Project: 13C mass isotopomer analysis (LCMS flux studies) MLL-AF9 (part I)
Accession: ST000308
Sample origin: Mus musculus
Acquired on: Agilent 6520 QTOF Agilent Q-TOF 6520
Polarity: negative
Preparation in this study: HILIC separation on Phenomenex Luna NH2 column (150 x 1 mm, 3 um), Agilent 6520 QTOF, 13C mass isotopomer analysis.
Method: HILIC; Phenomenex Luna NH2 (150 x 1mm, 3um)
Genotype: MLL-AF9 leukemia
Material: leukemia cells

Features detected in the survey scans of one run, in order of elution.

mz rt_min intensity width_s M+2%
393.367 3.88 3.4e3 29 -
124.991 3.88 2.3e3 13 -
865.540 3.88 2.2e3 28 -
862.601 3.88 1.3e3 21 -
136.016 3.90 1.5e3 18 -
860.616 3.90 1.3e3 14 -
333.205 3.90 1.2e3 10 -
855.504 3.91 2.7e3 24 -
768.507 3.91 2.3e3 23 -
674.508 3.91 2.0e3 47 -
388.820 3.91 1.6e3 26 -
390.824 3.91 1.2e3 55 -
158.125 3.93 3.6e3 30 -
824.461 3.93 2.5e3 6 -
831.500 3.93 2.3e3 53 -
387.193 3.93 2.0e3 28 -
780.502 3.93 1.7e3 16 -
464.349 3.93 1.7e3 8 -
138.019 3.95 3.3e3 17 -
716.514 3.95 1.7e3 32 -
880.561 3.95 1.6e3 50 -
853.540 3.96 1.3e3 45 -
799.547 3.98 5.4e3 52 19
779.475 3.98 2.7e3 18 -
403.326 3.98 2.1e3 28 -
817.524 3.98 2.0e3 28 -
368.243 3.98 1.2e3 40 -
805.486 4.00 5.1e3 17 -
463.352 4.00 3.8e3 24 -
822.465 4.00 3.2e3 9 -
879.559 4.00 3.0e3 46 -
168.065 4.00 2.2e3 34 -
865.553 4.00 1.5e3 8 -
394.375 4.00 1.3e3 11 -
806.502 4.01 2.3e3 27 -
221.081 4.03 1.4e3 25 -
832.505 4.03 1.3e3 42 -
792.516 4.05 4.8e3 75 -
891.559 4.05 1.8e3 36 28
171.011 4.05 1.7e3 19 -
